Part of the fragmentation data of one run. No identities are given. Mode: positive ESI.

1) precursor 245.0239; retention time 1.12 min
113.1464:106 120.1062:999 132.9592:67 144.0683:160 145.0248:85 155.0525:32 159.0266:76 160.9608:158 169.0540:46 172.0187:49 173.1773:52 174.1158:45 181.0530:42 184.0365:71 184.9845:149 185.8792:177 186.2093:999 187.1790:101 197.0651:109 198.0220:37 199.1475:172 201.0718:357 202.9904:37 209.0379:375 209.2192:72 211.0533:66 211.2700:31 215.1098:711 215.8394:102 216.1165:127 217.0529:806 225.0969:270 227.0568:192 227.2024:50 228.0568:54 228.8670:35

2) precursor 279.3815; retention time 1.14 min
109.0573:39 121.0486:68 122.9908:41 129.0113:96 131.0159:118 149.0815:186 157.0961:424 165.1469:42 165.9284:39 170.0184:66 171.0790:254 172.1277:66 177.0071:82 179.1273:62 181.0043:64 183.0421:63 195.0797:74 208.0537:49 221.1149:55 223.2089:59 236.0442:142 237.0414:77 243.1130:300 244.1466:45 245.1403:183 246.0398:84 250.1783:61 252.1165:52 258.8341:39 260.1898:98 261.0452:112 262.0079:92 263.1842:53 264.0536:999 265.0678:168 274.0739:47

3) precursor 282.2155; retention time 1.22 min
100.1112:47 110.0832:44 111.1467:82 121.0175:40 123.1309:84 125.1221:92 128.0715:39 135.0989:221 139.1174:78 142.1437:40 149.0933:213 151.1850:89 153.0229:45 163.1341:190 164.0925:38 171.0800:96 176.0441:36 177.0537:55 181.9408:70 188.8045:51 194.1129:39 206.2169:51 209.1331:49 221.2367:37 223.0403:40 226.1393:87 245.0805:119 245.2668:95 247.2228:999 248.1908:72 263.1401:159 263.2993:45 263.9853:67 265.2091:782 265.9765:93 266.2630:169

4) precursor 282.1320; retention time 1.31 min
107.0547:45 109.0608:78 114.0986:71 121.1392:91 125.0328:41 134.1480:75 135.0927:122 139.0899:46 149.1060:204 157.0888:43 157.9761:37 163.1019:102 165.0754:35 166.9890:31 168.0658:35 170.1401:28 177.2170:74 181.0831:38 184.1408:29 191.1133:120 192.0945:41 205.0739:41 208.2392:28 220.7506:36 221.1184:37 223.1519:43 245.2142:117 246.1388:47 247.2110:999 247.8345:46 248.2333:60 258.9938:44 261.9614:41 263.2323:110 264.1688:80 265.2112:908

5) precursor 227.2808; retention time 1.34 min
107.0841:22 123.0708:49 135.0530:26 163.1155:25 165.0625:60 167.0570:72 182.0849:25 183.0193:999 207.0849:134 207.9951:78 209.0108:234 209.1481:27

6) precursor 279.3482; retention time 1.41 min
108.9905:57 120.9927:39 123.0119:47 126.1069:88 134.9740:39 137.1467:52 144.9305:40 149.0742:59 157.0828:442 158.0214:39 159.0223:80 159.1498:47 163.1245:55 170.1237:152 171.0687:239 181.0222:80 187.9284:81 191.0829:83 195.0728:41 196.9592:47 208.0557:45 219.0759:53 220.1112:41 221.2122:51 222.9903:37 237.0837:36 243.0729:220 243.2431:77 245.2080:47 253.8343:58 259.8240:42 261.1123:84 262.0380:120 263.2106:64 264.0062:999 264.9942:54

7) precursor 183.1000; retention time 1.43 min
105.0531:126 113.9595:117 120.0842:221 123.0531:999 124.9594:60 139.9586:170 140.9900:159 147.0221:84 154.1443:82 155.0840:105 159.9441:205 160.9593:75 162.9594:55 163.9513:126 165.0491:352 175.2094:148

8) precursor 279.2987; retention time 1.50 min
119.1434:58 131.0347:130 149.0706:78 157.0331:498 158.0641:117 161.0405:51 163.0445:42 167.1011:85 170.0818:268 171.0276:350 172.0285:157 179.0187:73 180.9986:60 182.0842:45 187.9281:54 196.1803:78 208.0023:78 217.0774:53 219.2064:73 220.1274:81 221.0110:58 222.0532:67 232.9927:67 237.0025:91 241.0121:64 242.1600:78 243.0350:273 249.1441:62 251.0739:58 254.9461:113 259.1623:67 261.0778:240 261.8969:61 263.0970:101 264.0405:999 276.3471:47

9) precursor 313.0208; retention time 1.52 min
109.1298:451 123.1385:824 131.0673:271 132.9739:441 135.0179:412 136.1456:314 137.1368:248 146.9130:544 177.0554:355 200.1469:262 219.1740:286 237.1940:342 249.0025:308 251.9707:538 253.0346:601 255.1830:353 257.1065:377 257.9280:390 258.9905:235 260.9595:249 266.9930:464 267.8537:244 269.2274:332 272.0068:571 282.1665:629 283.1915:243 284.2740:282 291.9297:525 293.0822:365 294.0202:751 295.1239:999 296.1925:512 296.8667:238 298.8030:327 307.8979:232 308.3654:249

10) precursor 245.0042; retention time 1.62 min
113.0530:75 117.1469:64 120.1136:990 131.0352:76 161.0981:91 161.9908:42 169.1523:29 171.0843:79 172.1796:36 173.0820:145 175.0204:32 183.0315:240 185.0845:47 186.2034:999 187.1971:80 187.9909:44 197.0982:118 201.1057:278 203.0217:66 209.0563:166 215.1104:418 217.0499:664 217.2321:109 225.1193:203 226.1028:169 226.8343:70 227.0968:76 228.0742:175 228.9921:56 234.0261:77

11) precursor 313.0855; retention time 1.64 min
103.0754:167 109.1070:999 117.1334:230 120.0843:211 135.0038:339 137.1718:397 168.1154:281 175.0838:462 189.1758:203 209.1335:295 229.1130:677 233.0845:314 237.2086:533 238.9098:168 239.2894:192 242.0217:164 251.0987:352 251.9285:225 253.0109:258 253.9675:648 255.9949:175 257.3061:830 266.1145:313 266.8968:570 268.7587:277 269.1297:750 278.0765:187 286.3048:219 292.9374:296 293.2611:759 294.1384:183 295.0722:644 295.8768:338 297.1713:558 298.7759:307 311.1471:163

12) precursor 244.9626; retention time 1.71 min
109.0840:46 113.1420:54 119.0397:62 120.0961:999 124.1157:32 124.9909:27 131.0661:33 132.1443:31 143.9307:29 144.1352:73 157.0807:31 161.1245:51 167.0269:39 169.0124:29 172.1903:46 183.1133:133 186.2140:775 187.0488:58 189.2011:32 193.0581:56 193.2155:27 197.0809:66 199.0121:66 199.9605:52 201.1092:257 209.1059:84 214.2407:36 215.0631:335 215.2607:77 215.9604:44 217.0922:608 225.0972:182 225.9913:45 226.1747:49 227.0563:251 228.1468:34

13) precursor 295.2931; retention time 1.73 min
127.0217:251 142.9282:187 158.9993:124 165.1118:466 168.0843:119 175.1469:277 179.0360:469 181.0374:401 186.1781:287 187.8968:149 210.0532:146 219.0218:182 221.0497:196 223.9852:179 235.1999:182 237.0216:152 248.9318:225 252.1653:221 259.0710:528 265.0804:449 267.1155:294 270.7390:130 271.7668:136 271.9632:358 275.1846:356 276.0623:319 276.7983:256 277.0693:999 278.1570:148 279.2838:288 292.7722:128 292.9954:178

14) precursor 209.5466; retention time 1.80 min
126.9593:156 133.0843:562 135.0591:796 162.9572:319 163.1847:139 166.8969:442 167.1626:25 168.1783:260 173.0838:436 174.9281:907 176.9257:108 181.1459:223 184.8616:47 186.0195:189 190.0523:108 191.0566:999

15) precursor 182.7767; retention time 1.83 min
122.1455:60 123.1156:95 135.0529:60 141.9137:222 142.0527:75 150.9905:122 159.8654:147 161.8976:281 163.0543:346 163.9101:429 165.0172:999

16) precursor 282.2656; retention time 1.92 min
100.0658:28 107.0688:61 109.0848:71 121.1226:77 125.0578:65 128.1111:57 135.0899:124 137.1196:148 139.1445:47 142.0990:72 149.1189:214 150.0850:40 151.1751:76 153.1081:57 156.1365:36 157.1094:30 163.1508:150 165.1843:62 167.1446:54 177.1396:112 178.0982:42 181.1976:46 184.0487:54 191.0811:46 195.1053:56 198.1681:38 212.2375:52 226.1429:29 245.1957:53 247.2299:999 248.1805:152 252.1469:30 263.2284:138 264.1115:66 265.2066:818 266.2310:102

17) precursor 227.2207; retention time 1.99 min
114.0308:43 123.0472:37 151.0608:43 165.0421:65 165.8101:51 166.9841:40 170.0516:26 172.9279:20 180.9544:35 182.2091:32 183.0363:999 184.8852:26 206.9824:85 208.0001:150 209.1429:108 210.0841:25 210.8965:28 215.0221:47

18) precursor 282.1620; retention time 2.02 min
109.0654:58 111.1236:70 112.0723:43 121.0612:161 123.0369:53 125.1581:42 128.0466:44 133.0423:34 135.0647:112 137.1656:43 142.1011:59 143.1154:49 149.0976:200 151.1427:121 153.0359:38 158.0539:83 163.2035:114 165.2003:150 167.1647:40 170.1388:45 172.1051:59 177.1737:106 179.1733:41 181.2212:36 191.2039:49 193.1465:33 225.1419:44 245.1177:65 246.2913:43 247.2045:999 248.2222:117 260.0799:33 263.1607:284 265.2331:592 266.1047:61 275.8701:35

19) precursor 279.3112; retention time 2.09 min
121.1015:40 123.0594:63 125.0705:85 131.0504:43 135.1662:60 151.0624:40 157.0674:478 163.0067:85 165.9278:49 167.0505:62 169.0352:89 170.0437:147 171.0912:416 172.0943:64 173.0524:58 198.9743:61 207.9286:40 208.1434:66 215.1447:180 218.9586:38 219.1633:95 220.0091:116 220.9795:62 234.0509:144 234.9277:46 236.0793:176 243.0697:352 245.0628:124 247.0012:54 249.1467:153 254.8343:59 259.1660:79 261.0971:154 262.0839:47 263.3104:97 264.0109:999

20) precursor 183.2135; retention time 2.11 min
109.1123:102 114.0531:380 123.1245:999 138.0517:66 141.9075:114 150.9804:231 159.9599:93 163.0295:316 163.8786:224 165.0833:191 166.9896:75 168.9595:98 180.8652:62

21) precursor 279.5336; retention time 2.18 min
105.1438:93 109.1191:59 135.1198:41 137.1695:63 145.1378:71 147.0219:54 157.0713:463 158.0105:45 159.1325:82 165.0532:90 166.9794:206 170.0070:175 171.1403:162 172.0629:63 173.0890:73 176.8363:73 201.9596:48 208.0287:73 215.9006:97 218.0542:85 218.8848:125 220.1444:41 220.9213:55 222.0840:40 234.1779:46 239.2077:47 243.1360:73 245.2411:124 247.1546:75 254.9700:40 255.8274:46 261.0031:134 263.2138:161 264.0552:999 264.8867:44 268.7721:53

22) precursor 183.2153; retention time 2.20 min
119.0766:53 122.0822:49 123.0847:999 138.9904:100 141.9214:254 149.1076:34 160.0899:117 163.0475:31 163.9018:335 165.0526:103 167.1463:87 180.8616:44

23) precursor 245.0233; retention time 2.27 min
120.1040:999 124.9606:77 130.9812:180 133.0842:64 143.9902:68 144.1514:60 161.1100:80 170.0844:64 172.0966:73 174.9592:41 182.8029:55 183.9596:107 185.0330:40 186.2189:991 187.1921:147 190.1150:45 198.1196:49 199.1170:49 200.0518:57 201.1243:339 202.0591:112 202.9104:61 204.0843:49 209.0875:196 209.2449:44 212.1157:49 215.1732:675 215.9934:123 216.2562:50 217.0801:751 220.1782:58 225.0853:578 225.8975:86 227.1468:168 228.1381:52 243.1467:65

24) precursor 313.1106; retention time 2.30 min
103.1221:380 105.0219:381 109.1443:999 120.9967:513 145.0844:458 152.9630:253 162.8084:261 163.9858:292 164.9550:976 167.1777:257 171.0845:302 173.0220:668 196.1155:260 197.0531:328 213.0344:680 227.9562:414 235.1140:509 239.0636:485 248.9593:336 250.9465:357 253.0214:294 253.9434:393 257.2528:802 257.8694:416 266.2264:585 271.0085:285 272.7125:333 277.0898:777 282.9907:259 284.0823:342 291.9357:443 293.0615:887 294.1758:495 295.0518:923 296.1720:846 297.0948:663

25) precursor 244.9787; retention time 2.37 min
120.0597:689 131.0412:77 132.0844:55 133.0841:36 144.0843:141 153.1157:39 159.0841:28 161.0646:100 162.0219:53 172.0388:70 173.1003:97 174.9281:67 175.1432:51 182.0528:33 183.1899:78 185.0790:53 186.1500:730 187.0789:105 188.9610:31 194.1157:40 196.8349:55 198.0218:41 201.1213:352 202.9661:41 209.1091:149 215.1070:641 216.0870:101 217.0702:999 225.0915:75 226.0311:93 226.9908:183 228.0894:59

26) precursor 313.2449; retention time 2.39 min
109.0975:770 119.1170:309 133.0390:494 134.9749:318 137.1258:291 145.0485:523 149.0219:242 153.1779:393 163.0219:248 165.9909:448 177.1477:361 190.9702:208 206.9625:434 214.2091:257 219.2022:418 236.9935:427 237.1880:370 239.1121:359 240.1467:240 248.9675:356 250.9594:274 253.8704:480 257.1643:999 285.1763:276 285.8340:426 292.8343:350 293.1932:660 293.8847:233 294.6770:239 295.0480:621 296.0269:379 297.1422:924 307.0531:442

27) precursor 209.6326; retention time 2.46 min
105.1381:204 120.9910:200 122.9906:447 131.1450:152 131.8970:77 135.1146:56 149.1157:142 151.9592:306 159.1749:177 164.9869:172 177.0222:228 181.1077:353 185.8967:122 190.9848:999 191.9282:115 194.8016:45 207.0219:110

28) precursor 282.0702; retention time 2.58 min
109.1000:164 111.1067:112 121.1044:42 123.0763:83 135.1228:220 137.1597:92 142.0629:40 149.0973:181 151.1430:98 156.1399:36 158.0039:35 163.1876:110 165.1286:70 167.1125:80 170.9909:30 176.8847:37 177.0852:37 181.0794:37 189.0700:35 191.1477:43 195.0849:57 196.1469:36 205.1126:31 212.2199:51 212.9601:31 223.1003:31 245.1665:90 246.1964:35 247.2208:999 248.1153:157 260.7967:33 262.1110:46 263.1040:105 264.0387:38 265.2079:629 266.1856:123

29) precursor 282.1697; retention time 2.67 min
107.0583:46 109.1455:102 111.0540:120 112.0359:68 114.0910:60 121.1240:107 123.0831:65 125.1308:61 135.1492:120 136.0083:46 136.9637:48 137.1698:78 149.0930:78 151.1490:62 153.1268:38 163.0829:127 165.1144:82 177.1405:195 191.1916:190 197.9068:42 205.1086:87 213.0230:46 219.9810:58 221.2096:44 240.2513:80 245.2084:57 246.1758:49 247.2269:999 248.1490:140 248.3075:87 263.2024:241 264.0967:126 264.7930:61 265.2021:692 265.8595:67 266.1817:143

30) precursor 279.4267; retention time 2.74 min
109.1066:61 131.0577:71 135.1440:85 144.1152:45 149.0546:77 157.0795:368 158.0775:30 165.1470:54 167.9593:46 170.0917:47 171.0560:224 172.2112:34 184.8727:69 186.9594:50 191.9594:39 193.0531:50 203.1640:88 208.0208:64 219.9597:53 221.1503:42 222.0530:75 227.9298:32 230.1195:85 234.0388:98 237.1743:42 243.0560:186 244.2031:88 245.1268:32 255.9030:48 260.7793:42 261.1646:170 262.0035:89 263.2634:145 264.0974:999 265.0346:120 274.0619:45

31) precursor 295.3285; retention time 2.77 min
124.9599:165 136.0267:478 161.1468:113 165.1098:152 165.9009:326 167.9900:114 175.0844:122 178.9921:360 183.0536:114 205.1777:143 217.0838:111 218.9907:126 235.0228:134 241.2937:282 243.1470:198 249.0741:321 250.1053:497 251.8694:422 252.9588:133 253.7773:415 259.1077:265 261.1999:334 263.1510:371 265.2406:112 266.9421:145 270.0219:124 271.8242:370 274.3347:118 275.1328:679 276.0000:134 276.1658:125 277.0364:999 278.1050:489 278.7444:171 278.9569:204 280.8983:113

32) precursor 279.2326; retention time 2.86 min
120.0840:74 142.0218:70 145.1735:71 147.1382:94 154.0847:63 157.0622:537 165.0573:65 166.9351:91 170.0320:186 171.0492:491 172.0893:101 177.0220:84 177.9279:98 181.0725:160 208.0706:277 219.0155:120 220.9824:94 223.9905:135 232.9706:86 233.9688:101 234.2756:116 236.1463:63 238.0528:60 238.9593:70 242.0473:63 243.1130:350 244.1690:87 245.2832:157 257.1211:59 259.0889:131 261.1528:229 262.3052:65 263.2521:152 264.0406:999 265.0317:78 275.2264:65

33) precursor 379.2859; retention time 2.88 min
131.1411:261 149.0178:390 150.9280:249 158.0843:548 202.9902:439 217.0533:250 224.1157:324 226.2413:272 238.9281:361 249.0435:651 251.0951:299 251.8967:372 252.2285:303 253.2511:624 281.1156:252 294.8358:252 295.1009:557 297.0530:345 300.9394:274 308.0193:286 317.8967:562 319.2319:544 322.2100:467 332.0376:893 334.1509:999 336.8691:272 338.8030:247 352.9707:246 356.9642:581 357.8211:644 359.3023:659 360.0025:631 360.9664:264 361.9403:608 375.8309:414 377.2785:264

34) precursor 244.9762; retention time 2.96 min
113.0466:33 120.0709:999 129.9905:24 130.9282:31 144.1480:65 157.1149:27 159.1158:54 161.0585:98 171.9292:40 173.0739:111 185.0846:41 186.2210:879 187.1399:106 197.0301:54 199.9176:39 200.1031:30 201.1417:249 207.0533:30 209.0653:33 210.0531:29 215.1104:486 216.0950:72 217.0870:278 225.0743:214 225.9510:74 226.1757:32 227.0168:141 227.2237:83 227.9282:42 229.0255:65

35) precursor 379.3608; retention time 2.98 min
113.0530:215 137.1469:227 199.0243:352 211.0924:263 214.1780:553 228.0813:290 251.1590:202 252.1569:214 253.0965:442 268.0575:647 272.0221:207 280.8372:348 291.9597:246 295.0774:314 302.8493:211 304.0531:256 317.9474:240 320.8968:420 324.1166:382 332.0457:600 332.7231:375 334.1298:938 337.4094:435 339.1096:334 342.7404:357 348.0844:204 356.9922:228 358.1157:292 359.6687:593 359.8778:332 360.1589:306 361.1318:999 361.9611:437 362.8044:227 363.1867:434 366.0218:305

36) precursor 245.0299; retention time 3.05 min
120.1013:999 124.1148:30 143.0841:30 144.1145:32 145.0210:29 153.0834:62 161.0480:50 172.0844:71 172.9899:71 186.2223:807 187.2260:118 189.0020:135 195.0843:32 197.0433:105 199.1147:66 200.0655:158 201.1345:185 202.8657:30 203.1825:21 209.1021:75 215.1225:410 216.1490:54 217.1202:687 224.0531:29 225.0604:211 227.1052:191 227.8029:49 243.1254:25

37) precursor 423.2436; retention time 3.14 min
209.1348:138 215.9281:192 226.1752:181 239.0854:254 245.0550:174 269.0218:217 313.2727:498 317.0454:420 332.1480:192 344.0120:146 350.2651:145 351.9907:175 354.9593:166 358.9611:172 362.0767:560 362.8680:361 368.3982:173 369.1466:225 376.0527:235 377.3033:132 377.7719:208 379.2190:510 379.9753:140 380.1833:201 380.3708:255 382.4307:172 387.0820:198 391.1163:172 395.9167:146 401.0916:180 401.8847:407 404.0675:510 405.1726:999 406.1449:360 408.6812:136 419.9717:144

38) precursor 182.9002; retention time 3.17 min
120.1453:211 123.0218:999 136.0214:178 138.9066:530 139.0584:466 141.8652:900 159.8968:738 160.9004:548 161.1405:802 162.9331:431 163.0885:246 180.9592:688

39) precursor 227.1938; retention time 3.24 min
139.0822:23 154.9904:22 165.0800:33 167.1384:75 177.1750:34 183.0604:999 195.1155:47 199.8872:36 207.0870:102 209.0517:198 209.8341:23 210.1190:29

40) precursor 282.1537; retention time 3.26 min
111.0493:47 121.0971:84 123.0831:102 125.0763:95 128.1454:75 133.1542:39 135.0691:227 149.0624:163 152.9609:37 156.0993:44 158.0184:52 163.0992:170 165.1467:56 167.0200:44 169.9595:40 177.1355:126 179.1390:47 181.0487:48 191.1914:70 195.0552:39 197.0600:45 202.9721:40 205.0998:88 207.9993:115 210.9509:65 212.1108:51 219.1133:57 245.1849:91 246.1994:44 247.2232:999 248.2553:108 262.0784:77 263.1925:275 264.1626:69 265.1868:933 265.7264:72

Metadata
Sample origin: Fungi
MS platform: amaZon X
Preparation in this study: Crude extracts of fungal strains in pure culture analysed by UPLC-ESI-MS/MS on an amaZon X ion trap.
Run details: material: crude extract of pure fungal culture; method: UPLC-ESI-MS/MS, amaZon X; setting: root endosphere isolate
Data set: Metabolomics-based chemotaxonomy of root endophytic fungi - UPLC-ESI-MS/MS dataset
